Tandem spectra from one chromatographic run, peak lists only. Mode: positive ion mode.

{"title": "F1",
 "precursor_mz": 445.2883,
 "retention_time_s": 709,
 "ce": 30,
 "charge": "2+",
 "msms": [[80.0550, 14], [87.0447, 11], [89.0605, 100], [91.5930, 9], [102.0679, 14], [111.1174, 12], [124.0811, 11], [133.0864, 77], [155.0996, 13], [177.1122, 32]]}

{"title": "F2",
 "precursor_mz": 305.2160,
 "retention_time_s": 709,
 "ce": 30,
 "msms": [[55.0550, 1], [69.0707, 29], [70.0741, 3], [71.0499, 2], [111.1174, 100], [112.1207, 19], [199.1695, 6], [200.1727, 2]]}

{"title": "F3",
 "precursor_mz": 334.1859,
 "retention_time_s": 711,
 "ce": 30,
 "msms": [[89.0602, 64], [97.0652, 100], [113.0604, 58], [149.0244, 74], [250.9348, 86], [252.9234, 57], [253.8671, 52], [268.9082, 58], [270.9056, 62], [271.8766, 53]]}

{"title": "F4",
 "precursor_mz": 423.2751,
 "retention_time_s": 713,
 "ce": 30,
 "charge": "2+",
 "msms": [[80.0551, 18], [89.0606, 81], [91.5898, 31], [91.5957, 28], [102.0683, 16], [127.1116, 16], [133.0861, 100], [149.0240, 26], [177.1130, 35], [653.2067, 15]]}

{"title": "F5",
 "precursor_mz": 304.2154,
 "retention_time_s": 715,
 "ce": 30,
 "msms": [[55.0550, 1], [69.0707, 26], [70.0740, 1], [71.0499, 2], [111.1174, 100], [112.1207, 8], [199.1696, 7], [200.1733, 1]]}

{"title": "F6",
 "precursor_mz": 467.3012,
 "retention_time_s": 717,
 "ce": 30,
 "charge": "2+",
 "msms": [[73.0291, 10], [80.0553, 15], [87.0446, 14], [89.0605, 100], [91.5949, 17], [102.0682, 17], [131.0705, 9], [133.0863, 84], [155.0991, 11], [177.1124, 28]]}

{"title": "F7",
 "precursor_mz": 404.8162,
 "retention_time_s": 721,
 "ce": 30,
 "msms": [[68.9257, 42], [97.0655, 100], [99.0440, 53], [101.0603, 55], [111.0813, 42], [113.0602, 62], [251.0463, 68], [280.9669, 58], [344.6518, 56], [363.8647, 53]]}

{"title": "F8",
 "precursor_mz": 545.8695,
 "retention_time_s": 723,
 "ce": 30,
 "msms": [[54.1886, 27], [56.2453, 26], [77.4055, 29], [91.5895, 53], [91.5955, 100], [92.2761, 28], [101.9122, 32], [119.6354, 32], [128.3348, 28], [430.6221, 35]]}

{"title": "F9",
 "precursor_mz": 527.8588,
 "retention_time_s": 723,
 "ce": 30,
 "msms": [[123.0486, 44], [179.1503, 45], [195.9893, 50], [422.8030, 100], [483.9196, 60]]}

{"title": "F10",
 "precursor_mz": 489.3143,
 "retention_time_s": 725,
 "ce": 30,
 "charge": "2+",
 "msms": [[73.0292, 9], [87.0448, 12], [89.0606, 100], [91.5917, 11], [97.0654, 9], [102.0681, 9], [124.0809, 13], [133.0864, 76], [155.0993, 9], [177.1123, 32]]}

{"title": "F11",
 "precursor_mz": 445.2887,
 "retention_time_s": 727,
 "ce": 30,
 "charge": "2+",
 "msms": [[73.0289, 9], [80.0554, 15], [87.0444, 10], [89.0606, 100], [91.5922, 10], [102.0680, 14], [133.0863, 82], [155.0993, 17], [177.1126, 27], [221.1383, 11]]}

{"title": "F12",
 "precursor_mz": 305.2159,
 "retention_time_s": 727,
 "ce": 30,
 "msms": [[55.0549, 1], [69.0708, 29], [70.0740, 3], [71.0500, 3], [111.1174, 100], [112.1207, 19], [199.1696, 6], [200.1729, 2]]}

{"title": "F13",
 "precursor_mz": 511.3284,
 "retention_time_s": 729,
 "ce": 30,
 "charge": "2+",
 "msms": [[80.0554, 15], [87.0447, 15], [89.0606, 100], [91.5938, 29], [133.0863, 52], [155.0992, 11], [177.1126, 25], [338.8030, 26], [477.5493, 11], [744.9951, 13]]}

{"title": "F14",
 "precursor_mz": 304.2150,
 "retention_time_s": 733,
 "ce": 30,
 "msms": [[55.0550, 1], [69.0707, 26], [70.0742, 1], [71.0499, 2], [111.1174, 100], [112.1206, 9], [199.1695, 7], [200.1721, 1]]}

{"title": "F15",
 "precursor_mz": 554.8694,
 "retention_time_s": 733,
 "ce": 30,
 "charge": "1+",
 "msms": [[56.9331, 73], [97.0651, 89], [99.9379, 93], [107.0520, 87], [112.9508, 84], [135.9208, 97], [432.4327, 97], [518.0708, 100], [536.5793, 97]]}

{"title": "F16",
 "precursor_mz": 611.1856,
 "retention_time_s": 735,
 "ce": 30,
 "msms": [[73.0473, 35], [91.0582, 86], [167.0560, 38], [239.0948, 70], [285.0100, 62], [299.0624, 56], [300.0637, 19], [355.0700, 100], [356.0707, 66], [357.0697, 26]]}

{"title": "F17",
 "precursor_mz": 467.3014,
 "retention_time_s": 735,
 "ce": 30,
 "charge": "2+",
 "msms": [[73.0290, 9], [80.0554, 14], [87.0447, 12], [89.0605, 100], [102.0681, 13], [124.0809, 9], [133.0862, 88], [155.0993, 12], [177.1123, 34], [221.1392, 8]]}

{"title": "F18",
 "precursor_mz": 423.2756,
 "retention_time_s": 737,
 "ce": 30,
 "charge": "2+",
 "msms": [[89.0607, 100], [91.5941, 38], [102.0683, 14], [109.1018, 27], [127.1119, 70], [133.0863, 79], [149.0234, 57], [177.1130, 24], [484.7142, 13], [832.6801, 14]]}

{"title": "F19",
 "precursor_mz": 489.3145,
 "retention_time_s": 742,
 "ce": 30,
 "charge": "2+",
 "msms": [[80.0554, 12], [87.0450, 13], [89.0606, 100], [91.5945, 14], [97.0651, 9], [102.0681, 12], [133.0863, 91], [177.1128, 32], [417.2211, 33], [473.2830, 27]]}

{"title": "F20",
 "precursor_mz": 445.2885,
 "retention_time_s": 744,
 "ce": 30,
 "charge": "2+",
 "msms": [[73.0291, 9], [80.0549, 7], [87.0450, 10], [89.0607, 100], [91.5922, 8], [111.1174, 10], [124.0812, 7], [133.0863, 76], [177.1122, 20], [203.1280, 13]]}

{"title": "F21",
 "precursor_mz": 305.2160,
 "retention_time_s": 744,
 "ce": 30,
 "msms": [[55.0550, 2], [69.0707, 28], [70.0740, 4], [71.0499, 2], [83.0863, 1], [111.1174, 100], [112.1207, 20], [199.1696, 7], [200.1731, 3]]}

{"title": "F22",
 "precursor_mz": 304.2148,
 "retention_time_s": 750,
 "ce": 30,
 "msms": [[55.0550, 1], [69.0707, 25], [71.0499, 2], [111.1174, 100], [112.1207, 9], [199.1696, 7]]}

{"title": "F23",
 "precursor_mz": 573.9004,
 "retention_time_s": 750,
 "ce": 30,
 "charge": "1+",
 "msms": [[123.0806, 100], [177.1638, 79], [204.0061, 81], [208.9064, 84], [279.3451, 84]]}

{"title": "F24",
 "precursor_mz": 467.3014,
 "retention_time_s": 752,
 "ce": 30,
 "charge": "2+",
 "msms": [[73.0290, 10], [80.0553, 11], [87.0447, 11], [89.0606, 100], [91.5956, 9], [102.0681, 9], [133.0864, 87], [146.0943, 8], [155.0992, 10], [177.1125, 25]]}

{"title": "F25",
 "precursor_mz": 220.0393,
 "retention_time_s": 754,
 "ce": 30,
 "msms": [[59.0500, 63], [87.0451, 59], [90.9483, 54], [115.0759, 60], [135.9458, 79], [136.9532, 71], [153.9564, 100], [177.9567, 62], [178.9999, 54], [205.1593, 90]]}

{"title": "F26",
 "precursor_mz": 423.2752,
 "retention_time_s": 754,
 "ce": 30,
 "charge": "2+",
 "msms": [[73.0293, 14], [87.0447, 17], [89.0605, 100], [91.5947, 25], [127.1122, 23], [133.0862, 73], [149.0235, 19], [177.1125, 17], [561.3914, 15], [649.8377, 14]]}

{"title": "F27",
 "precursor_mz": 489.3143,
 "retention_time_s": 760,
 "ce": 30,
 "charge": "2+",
 "msms": [[80.0551, 11], [87.0445, 14], [89.0606, 100], [91.5935, 37], [97.0651, 9], [102.0678, 9], [124.0811, 11], [131.0705, 10], [133.0864, 84], [177.1128, 26]]}

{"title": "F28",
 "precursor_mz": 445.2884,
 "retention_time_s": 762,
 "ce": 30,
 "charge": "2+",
 "msms": [[69.0708, 9], [80.0554, 8], [87.0446, 10], [89.0606, 100], [102.0683, 10], [111.1174, 7], [133.0863, 70], [155.0999, 11], [177.1122, 32], [199.1256, 9]]}

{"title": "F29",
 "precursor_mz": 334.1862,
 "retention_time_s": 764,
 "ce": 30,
 "msms": [[97.0652, 88], [101.0601, 59], [113.0600, 85], [115.0757, 81], [232.9242, 76], [252.9228, 100], [253.8638, 78], [268.9051, 60], [269.9073, 56], [271.8764, 65]]}

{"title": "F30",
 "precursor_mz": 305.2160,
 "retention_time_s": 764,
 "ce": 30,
 "msms": [[55.0551, 1], [69.0707, 30], [70.0741, 3], [71.0499, 2], [111.1174, 100], [112.1207, 20], [199.1694, 6], [200.1732, 2]]}

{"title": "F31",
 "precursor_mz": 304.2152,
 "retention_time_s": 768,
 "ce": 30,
 "msms": [[55.0551, 1], [69.0707, 26], [70.0740, 1], [71.0499, 2], [111.1174, 100], [112.1207, 8], [199.1697, 7], [200.1729, 1]]}

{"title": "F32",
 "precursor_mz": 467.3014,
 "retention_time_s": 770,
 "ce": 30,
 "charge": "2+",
 "msms": [[73.0292, 11], [80.0553, 8], [87.0446, 11], [89.0605, 100], [91.5936, 15], [102.0682, 12], [124.0811, 12], [133.0863, 85], [177.1116, 26], [221.1395, 11]]}

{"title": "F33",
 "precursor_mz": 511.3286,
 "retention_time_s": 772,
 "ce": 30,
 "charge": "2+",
 "msms": [[87.0446, 21], [89.0604, 100], [91.5889, 18], [91.5950, 32], [102.0679, 19], [117.7944, 10], [133.0864, 64], [177.1115, 20], [493.6227, 11], [538.8349, 11]]}

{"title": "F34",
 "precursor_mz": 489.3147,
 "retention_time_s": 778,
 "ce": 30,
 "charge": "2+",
 "msms": [[80.0553, 14], [87.0446, 18], [89.0606, 100], [91.5904, 10], [91.5958, 14], [97.0651, 13], [102.0682, 18], [124.0815, 12], [133.0864, 85], [177.1131, 29]]}

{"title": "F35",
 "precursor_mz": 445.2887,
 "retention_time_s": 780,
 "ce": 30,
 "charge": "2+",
 "msms": [[69.0706, 10], [73.0289, 14], [80.0553, 19], [87.0447, 13], [89.0606, 100], [91.5919, 10], [102.0681, 12], [133.0863, 92], [155.0992, 10], [177.1125, 33]]}

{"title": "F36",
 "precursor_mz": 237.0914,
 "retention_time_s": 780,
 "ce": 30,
 "msms": [[97.0083, 32], [106.9925, 40], [111.9850, 20], [125.0030, 100], [130.9794, 18], [134.9872, 30], [148.9898, 17], [149.0236, 16], [152.9977, 91], [174.0213, 21]]}

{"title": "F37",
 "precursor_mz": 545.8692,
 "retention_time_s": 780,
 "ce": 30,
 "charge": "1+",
 "msms": [[71.0119, 61], [96.9545, 58], [99.0445, 100], [109.1015, 86]]}

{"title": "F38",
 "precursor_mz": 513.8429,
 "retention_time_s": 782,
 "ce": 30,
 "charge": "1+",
 "msms": [[79.8854, 45], [89.0603, 100], [133.0864, 60], [204.7625, 64], [272.9966, 56], [273.8067, 64], [444.0850, 60], [492.5821, 56], [496.0348, 57]]}

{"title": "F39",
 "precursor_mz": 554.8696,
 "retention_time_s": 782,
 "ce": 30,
 "msms": [[82.1304, 38], [85.1265, 41], [88.3108, 41], [91.5911, 100], [91.5961, 59], [107.6089, 37], [199.3732, 46], [519.5527, 48]]}

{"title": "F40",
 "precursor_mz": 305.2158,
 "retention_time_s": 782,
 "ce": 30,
 "msms": [[55.0552, 1], [69.0708, 30], [70.0741, 4], [71.0499, 2], [89.0608, 1], [111.1174, 100], [112.1207, 19], [199.1695, 6], [200.1731, 2]]}

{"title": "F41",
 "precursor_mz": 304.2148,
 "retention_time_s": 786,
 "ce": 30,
 "msms": [[55.0550, 1], [69.0707, 25], [70.0742, 1], [71.0499, 2], [111.1174, 100], [112.1207, 9], [199.1696, 7]]}

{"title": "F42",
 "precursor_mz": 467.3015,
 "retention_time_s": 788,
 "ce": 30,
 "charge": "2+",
 "msms": [[73.0292, 7], [80.0553, 6], [87.0448, 11], [89.0605, 100], [91.5912, 6], [102.0680, 10], [133.0864, 71], [155.0995, 15], [177.1126, 27], [199.1258, 6]]}

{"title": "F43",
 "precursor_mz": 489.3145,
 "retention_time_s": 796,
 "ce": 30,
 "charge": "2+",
 "msms": [[73.0290, 10], [80.0551, 9], [87.0450, 11], [89.0605, 100], [91.5919, 12], [102.0680, 17], [124.0811, 9], [133.0863, 81], [155.0989, 11], [177.1123, 31]]}

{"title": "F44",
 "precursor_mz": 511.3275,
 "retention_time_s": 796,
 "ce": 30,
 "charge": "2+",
 "msms": [[80.0551, 20], [87.0447, 26], [89.0603, 100], [91.5912, 47], [101.0601, 17], [133.0862, 98], [177.1127, 34], [338.8042, 17], [514.4138, 16], [593.3454, 17]]}

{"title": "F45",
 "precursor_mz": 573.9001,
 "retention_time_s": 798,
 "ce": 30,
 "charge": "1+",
 "msms": [[52.0714, 80], [66.0945, 85], [123.0807, 100], [157.8430, 79], [201.2495, 77], [310.8290, 98], [336.8060, 95]]}

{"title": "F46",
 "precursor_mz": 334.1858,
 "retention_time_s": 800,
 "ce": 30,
 "msms": [[89.0603, 93], [97.0652, 95], [99.0448, 50], [101.0605, 67], [113.0609, 65], [123.0813, 82], [149.0239, 62], [232.9254, 58], [252.9236, 100], [253.8642, 83]]}

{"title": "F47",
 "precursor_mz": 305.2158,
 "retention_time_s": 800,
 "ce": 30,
 "msms": [[55.0550, 2], [69.0707, 28], [70.0741, 3], [71.0499, 2], [89.0605, 1], [111.1174, 100], [112.1207, 19], [199.1696, 7], [200.1732, 2]]}

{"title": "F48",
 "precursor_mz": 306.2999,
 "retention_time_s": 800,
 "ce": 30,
 "msms": [[57.0708, 3], [69.0708, 35], [70.0741, 16], [71.0864, 3], [111.1174, 100], [112.1207, 84], [113.1240, 10], [199.1696, 4], [200.1730, 8], [201.1757, 3]]}

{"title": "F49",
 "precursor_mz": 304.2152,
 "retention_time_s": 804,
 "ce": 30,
 "msms": [[55.0550, 1], [69.0707, 25], [70.0741, 1], [71.0499, 2], [111.1174, 100], [112.1207, 8], [199.1695, 7], [200.1728, 1]]}

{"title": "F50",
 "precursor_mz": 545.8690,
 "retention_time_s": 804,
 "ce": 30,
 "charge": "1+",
 "msms": [[62.9345, 77], [130.0475, 73], [149.1324, 79], [197.9414, 87], [221.8761, 85], [392.3729, 93], [437.0414, 85], [507.9356, 92], [533.3029, 100]]}

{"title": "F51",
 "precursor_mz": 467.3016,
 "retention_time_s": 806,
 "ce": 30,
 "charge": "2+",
 "msms": [[73.0293, 12], [87.0448, 17], [89.0605, 100], [91.5916, 19], [102.0682, 20], [124.0810, 10], [131.0705, 10], [133.0863, 93], [177.1126, 33], [221.1389, 12]]}

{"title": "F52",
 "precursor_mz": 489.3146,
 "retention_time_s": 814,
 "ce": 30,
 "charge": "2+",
 "msms": [[73.0292, 7], [80.0552, 15], [87.0447, 12], [89.0606, 100], [91.5954, 11], [124.0811, 10], [133.0864, 75], [177.1127, 30], [199.1259, 9], [221.1388, 7]]}

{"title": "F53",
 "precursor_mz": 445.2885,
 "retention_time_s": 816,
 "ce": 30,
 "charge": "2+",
 "msms": [[89.0605, 100], [102.0682, 18], [133.0863, 94], [177.1124, 44], [192.9796, 16], [194.9805, 39], [203.1281, 20], [285.2426, 64], [303.1836, 16], [359.1745, 16]]}

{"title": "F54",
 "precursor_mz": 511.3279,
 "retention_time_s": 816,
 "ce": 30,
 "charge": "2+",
 "msms": [[89.0605, 100], [91.5945, 37], [97.0654, 13], [133.0864, 81], [136.5540, 11], [177.1131, 22], [292.9401, 10], [320.5253, 12], [329.9569, 13], [639.5861, 13]]}

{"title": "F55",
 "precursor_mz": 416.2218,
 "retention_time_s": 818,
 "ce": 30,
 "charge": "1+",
 "msms": [[55.9352, 77], [90.9484, 100], [97.0656, 40], [99.0447, 59], [109.1019, 65], [123.0814, 54], [129.9710, 43], [153.0341, 71], [314.0139, 41], [319.1588, 88]]}

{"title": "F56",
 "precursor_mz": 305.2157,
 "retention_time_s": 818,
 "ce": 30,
 "msms": [[55.0551, 2], [69.0707, 29], [70.0740, 3], [71.0500, 2], [111.1174, 100], [112.1207, 20], [199.1698, 6], [200.1730, 2]]}

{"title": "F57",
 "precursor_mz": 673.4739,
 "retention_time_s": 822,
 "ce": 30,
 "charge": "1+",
 "msms": [[161.0302, 100], [162.0318, 29], [163.0274, 22], [305.2168, 15], [343.2319, 62], [344.2361, 40], [345.2343, 17], [371.2269, 56], [372.2315, 28], [554.4313, 15]]}

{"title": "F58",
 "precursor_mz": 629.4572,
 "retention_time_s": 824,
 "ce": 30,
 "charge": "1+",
 "msms": [[173.0391, 17], [285.2423, 19], [305.1918, 9], [345.2217, 100], [346.2247, 20], [363.2325, 23], [387.2702, 9], [517.4050, 30], [518.4084, 10], [525.4089, 10]]}

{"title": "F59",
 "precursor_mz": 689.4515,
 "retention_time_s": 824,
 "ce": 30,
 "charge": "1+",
 "msms": [[267.1639, 14], [285.1738, 76], [286.1786, 10], [303.1844, 100], [304.1877, 13], [327.2210, 8], [341.2001, 32], [345.2302, 9], [359.2110, 20], [387.2054, 40]]}

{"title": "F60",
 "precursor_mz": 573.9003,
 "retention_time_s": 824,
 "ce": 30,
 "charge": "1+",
 "msms": [[99.0450, 79], [275.1404, 72], [382.9739, 81], [426.7969, 100]]}

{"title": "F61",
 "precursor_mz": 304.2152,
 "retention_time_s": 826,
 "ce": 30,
 "msms": [[55.0551, 1], [69.0707, 25], [70.0741, 1], [71.0499, 2], [111.1174, 100], [112.1207, 9], [199.1696, 7], [200.1728, 1]]}

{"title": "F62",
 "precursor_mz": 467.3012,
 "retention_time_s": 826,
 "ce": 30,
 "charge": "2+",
 "msms": [[73.0291, 9], [80.0552, 11], [87.0447, 13], [89.0606, 100], [91.5928, 14], [102.0683, 9], [133.0863, 77], [155.0993, 6], [177.1124, 27], [327.1656, 6]]}

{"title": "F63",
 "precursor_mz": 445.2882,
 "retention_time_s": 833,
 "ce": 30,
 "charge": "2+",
 "msms": [[80.0554, 8], [87.0444, 9], [89.0606, 100], [91.5949, 16], [95.0863, 9], [102.0682, 13], [111.1173, 12], [133.0864, 85], [155.0992, 12], [177.1124, 29]]}

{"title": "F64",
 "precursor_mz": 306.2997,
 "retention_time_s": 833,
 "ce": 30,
 "msms": [[57.0708, 3], [69.0708, 35], [70.0741, 15], [71.0863, 3], [107.0709, 4], [111.1175, 100], [112.1207, 86], [113.1240, 10], [199.1694, 3], [200.1731, 7]]}

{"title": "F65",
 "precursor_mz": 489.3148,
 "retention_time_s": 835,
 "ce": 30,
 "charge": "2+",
 "msms": [[73.0291, 11], [80.0553, 14], [87.0447, 16], [89.0605, 100], [91.5908, 15], [102.0680, 18], [123.0807, 9], [124.0809, 14], [133.0862, 99], [177.1125, 31]]}

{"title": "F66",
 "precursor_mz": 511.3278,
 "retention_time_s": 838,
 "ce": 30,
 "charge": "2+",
 "msms": [[80.0553, 16], [84.3172, 12], [87.0449, 19], [89.0605, 100], [91.5936, 36], [100.7443, 12], [133.0862, 75], [177.1123, 26], [837.3733, 14], [901.5439, 14]]}

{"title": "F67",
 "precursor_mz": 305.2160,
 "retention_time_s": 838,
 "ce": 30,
 "msms": [[55.0550, 2], [69.0707, 29], [70.0741, 3], [71.0499, 2], [111.1174, 100], [112.1207, 20], [199.1696, 7], [200.1732, 2]]}

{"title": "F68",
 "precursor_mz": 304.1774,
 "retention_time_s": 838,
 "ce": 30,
 "msms": [[55.0550, 1], [69.0707, 25], [70.0740, 1], [71.0499, 2], [111.1174, 100], [112.1207, 8], [199.1696, 8], [200.1728, 1]]}

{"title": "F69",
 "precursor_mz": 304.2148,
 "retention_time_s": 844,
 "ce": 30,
 "msms": [[55.0551, 1], [69.0707, 26], [70.0740, 1], [71.0499, 2], [111.1174, 100], [112.1207, 9], [199.1696, 7], [200.1728, 1]]}

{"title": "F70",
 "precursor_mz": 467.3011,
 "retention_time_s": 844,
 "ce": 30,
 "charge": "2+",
 "msms": [[80.0554, 7], [87.0447, 14], [89.0606, 100], [91.5951, 6], [102.0681, 15], [124.0809, 11], [133.0863, 82], [134.0897, 10], [155.0991, 9], [177.1124, 27]]}

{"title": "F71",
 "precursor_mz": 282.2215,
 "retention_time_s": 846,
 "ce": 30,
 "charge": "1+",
 "msms": [[134.0275, 5], [168.8963, 5], [222.9608, 9], [226.2574, 5], [282.2216, 100]]}

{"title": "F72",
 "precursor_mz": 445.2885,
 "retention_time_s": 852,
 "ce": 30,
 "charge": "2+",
 "msms": [[73.0291, 14], [73.0654, 8], [80.0552, 11], [87.0447, 15], [89.0606, 100], [91.5904, 9], [102.0682, 19], [133.0863, 86], [155.0988, 8], [177.1123, 29]]}

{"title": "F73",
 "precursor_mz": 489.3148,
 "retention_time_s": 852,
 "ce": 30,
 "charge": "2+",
 "msms": [[73.0291, 12], [80.0553, 8], [87.0449, 19], [89.0605, 100], [91.5934, 23], [102.0681, 10], [124.0809, 8], [133.0862, 86], [177.1121, 32], [221.1389, 8]]}

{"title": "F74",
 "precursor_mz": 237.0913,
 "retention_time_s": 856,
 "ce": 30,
 "msms": [[97.0082, 31], [106.9926, 36], [111.9851, 12], [125.0030, 100], [130.9792, 13], [134.9872, 29], [148.9902, 11], [149.0238, 15], [152.9978, 89], [179.1437, 11]]}

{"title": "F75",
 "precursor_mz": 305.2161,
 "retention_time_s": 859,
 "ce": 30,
 "msms": [[55.0550, 1], [69.0708, 27], [70.0741, 3], [71.0499, 2], [111.1175, 100], [112.1207, 20], [199.1696, 6], [200.1728, 2]]}

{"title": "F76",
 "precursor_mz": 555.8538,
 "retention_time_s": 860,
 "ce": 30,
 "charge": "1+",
 "msms": [[318.7943, 22], [336.8039, 65], [337.8067, 18], [354.8136, 37], [364.7978, 20], [377.8076, 13], [382.8066, 20], [422.8033, 100], [423.8053, 20], [426.7981, 24]]}

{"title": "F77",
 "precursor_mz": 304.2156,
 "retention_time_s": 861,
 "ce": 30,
 "msms": [[55.0550, 1], [69.0707, 26], [70.0740, 1], [71.0499, 2], [111.1174, 100], [112.1207, 8], [199.1695, 7], [200.1731, 1]]}

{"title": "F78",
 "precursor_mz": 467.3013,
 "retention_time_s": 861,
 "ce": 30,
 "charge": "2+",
 "msms": [[73.0290, 7], [80.0555, 9], [87.0446, 11], [89.0605, 100], [91.5921, 12], [102.0682, 8], [124.0809, 7], [133.0863, 79], [177.1126, 27], [199.1258, 8]]}

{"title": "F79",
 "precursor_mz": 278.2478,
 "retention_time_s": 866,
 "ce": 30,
 "msms": [[57.0708, 7], [81.0707, 1], [95.0863, 1], [109.1017, 1], [149.0236, 100], [167.0342, 2], [191.0708, 2], [209.0811, 4]]}

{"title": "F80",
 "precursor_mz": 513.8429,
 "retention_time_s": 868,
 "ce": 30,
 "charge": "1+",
 "msms": [[165.1361, 100], [207.8247, 91], [234.2447, 91], [293.3377, 99], [302.8123, 90], [323.8780, 92]]}

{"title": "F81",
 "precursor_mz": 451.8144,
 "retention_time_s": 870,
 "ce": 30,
 "msms": [[57.0344, 29], [75.0449, 56], [93.0554, 100], [106.0659, 14], [132.0444, 34], [150.0556, 13], [269.0919, 19], [320.8321, 8], [343.1280, 28], [417.1663, 20]]}

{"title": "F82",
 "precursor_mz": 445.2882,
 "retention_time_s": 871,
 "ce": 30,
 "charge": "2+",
 "msms": [[73.0290, 9], [80.0552, 15], [87.0448, 11], [89.0605, 100], [91.5953, 12], [111.1180, 12], [133.0864, 75], [177.1122, 35], [203.1276, 9], [359.0283, 11]]}

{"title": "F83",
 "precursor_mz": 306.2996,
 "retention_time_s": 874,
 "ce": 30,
 "msms": [[69.0707, 36], [70.0740, 16], [71.0500, 3], [89.0605, 3], [107.0709, 4], [111.1174, 100], [112.1207, 83], [113.1240, 11], [200.1730, 8], [201.1756, 3]]}

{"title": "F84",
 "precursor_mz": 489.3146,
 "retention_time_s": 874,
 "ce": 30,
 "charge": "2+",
 "msms": [[73.0290, 11], [80.0552, 15], [87.0445, 11], [89.0605, 100], [90.0636, 12], [91.5937, 25], [124.0809, 11], [133.0862, 72], [134.0898, 9], [177.1124, 32]]}

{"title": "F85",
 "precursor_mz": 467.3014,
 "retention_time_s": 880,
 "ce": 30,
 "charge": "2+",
 "msms": [[73.0291, 6], [80.0554, 14], [87.0447, 10], [89.0606, 100], [91.5926, 14], [102.0681, 11], [124.0811, 9], [133.0864, 81], [134.0897, 6], [177.1132, 25]]}

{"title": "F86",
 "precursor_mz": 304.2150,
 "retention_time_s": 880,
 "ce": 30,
 "msms": [[55.0550, 1], [69.0707, 26], [70.0740, 1], [71.0499, 2], [83.0863, 1], [111.1174, 100], [112.1207, 8], [199.1696, 7], [200.1732, 1]]}

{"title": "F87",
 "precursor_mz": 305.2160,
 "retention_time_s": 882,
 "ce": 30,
 "msms": [[55.0551, 2], [69.0707, 29], [70.0741, 3], [71.0500, 2], [89.0605, 1], [111.1175, 100], [112.1207, 19], [199.1696, 6], [200.1727, 2]]}

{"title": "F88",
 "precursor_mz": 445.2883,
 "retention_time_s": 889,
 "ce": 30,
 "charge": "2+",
 "msms": [[87.0448, 12], [89.0606, 100], [91.5895, 9], [91.5952, 11], [102.0674, 10], [109.1016, 10], [133.0863, 81], [134.0896, 10], [177.1127, 23], [359.0270, 13]]}

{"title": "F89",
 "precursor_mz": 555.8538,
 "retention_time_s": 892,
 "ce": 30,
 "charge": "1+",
 "msms": [[78.8499, 23], [91.5912, 100], [103.8903, 25], [108.1189, 27], [109.5993, 24], [117.6479, 23], [127.4394, 25], [151.2454, 25], [301.5865, 26], [353.3145, 30]]}

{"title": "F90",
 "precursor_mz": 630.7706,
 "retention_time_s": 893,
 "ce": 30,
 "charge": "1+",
 "msms": [[54.4803, 12], [82.9925, 21], [91.5926, 100], [115.7568, 16], [134.4995, 17], [154.1167, 17], [168.5757, 16], [206.1664, 18], [263.6583, 19]]}

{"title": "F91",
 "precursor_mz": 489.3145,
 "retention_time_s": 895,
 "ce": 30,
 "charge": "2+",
 "msms": [[73.0292, 9], [80.0553, 10], [87.0448, 16], [89.0605, 100], [91.5917, 21], [124.0810, 10], [133.0864, 87], [134.0900, 8], [155.0989, 10], [177.1127, 32]]}

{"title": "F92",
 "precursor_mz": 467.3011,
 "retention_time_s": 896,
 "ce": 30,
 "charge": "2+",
 "msms": [[73.0292, 12], [80.0554, 8], [87.0447, 14], [89.0606, 100], [102.0682, 9], [124.0811, 9], [133.0863, 74], [134.0895, 8], [177.1124, 32], [221.1390, 8]]}

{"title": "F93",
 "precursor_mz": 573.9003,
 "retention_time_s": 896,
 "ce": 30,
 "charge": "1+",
 "msms": [[51.0575, 55], [76.0778, 66], [109.1017, 100], [242.1387, 73], [407.8966, 72], [456.2274, 85]]}

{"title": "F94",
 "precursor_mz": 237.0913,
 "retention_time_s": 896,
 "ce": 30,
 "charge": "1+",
 "msms": [[97.0083, 28], [106.9926, 41], [111.9851, 14], [125.0031, 100], [130.9797, 13], [134.9871, 30], [148.9900, 10], [149.0238, 15], [152.9978, 97], [156.0111, 11]]}

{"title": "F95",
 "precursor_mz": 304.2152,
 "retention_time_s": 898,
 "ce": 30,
 "msms": [[55.0550, 1], [69.0707, 26], [70.0740, 1], [71.0499, 2], [111.1174, 100], [112.1207, 8], [199.1697, 7]]}

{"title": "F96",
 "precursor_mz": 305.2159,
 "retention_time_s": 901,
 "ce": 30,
 "msms": [[55.0550, 2], [69.0707, 27], [70.0740, 3], [71.0499, 2], [83.0863, 1], [111.1174, 100], [112.1207, 19], [199.1696, 7], [200.1729, 2]]}

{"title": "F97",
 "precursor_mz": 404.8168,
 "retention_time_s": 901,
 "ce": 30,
 "msms": [[93.9321, 69], [99.0443, 89], [103.1250, 66], [111.0813, 89], [169.0868, 100], [189.1281, 72], [280.9642, 87], [299.0628, 93], [369.3479, 84]]}

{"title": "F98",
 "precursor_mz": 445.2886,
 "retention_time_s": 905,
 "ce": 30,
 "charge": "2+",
 "msms": [[73.0291, 7], [80.0552, 11], [87.0449, 9], [89.0605, 100], [102.0684, 14], [111.1174, 8], [133.0863, 80], [177.1127, 27], [203.1279, 8], [359.0288, 11]]}

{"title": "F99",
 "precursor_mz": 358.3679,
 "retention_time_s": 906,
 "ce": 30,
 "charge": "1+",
 "msms": [[55.0748, 3], [55.0775, 4], [89.0600, 7], [95.0856, 4], [115.0392, 9], [129.1684, 5], [133.0857, 4], [155.0714, 5], [294.9402, 8], [358.3685, 100]]}

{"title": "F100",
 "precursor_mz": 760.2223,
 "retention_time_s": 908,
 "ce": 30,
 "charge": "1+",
 "msms": [[91.0579, 45], [167.0572, 50], [239.0948, 40], [274.0440, 42], [299.0625, 100], [460.1469, 41], [502.2922, 43], [542.9503, 43], [703.7435, 39], [742.9639, 41]]}

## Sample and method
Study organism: Reticulitermes speratus
Mass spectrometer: Q Exactive
Sample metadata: isolate: QF_MT552; tissue: Queen food; organism: Reticulitermes speratus
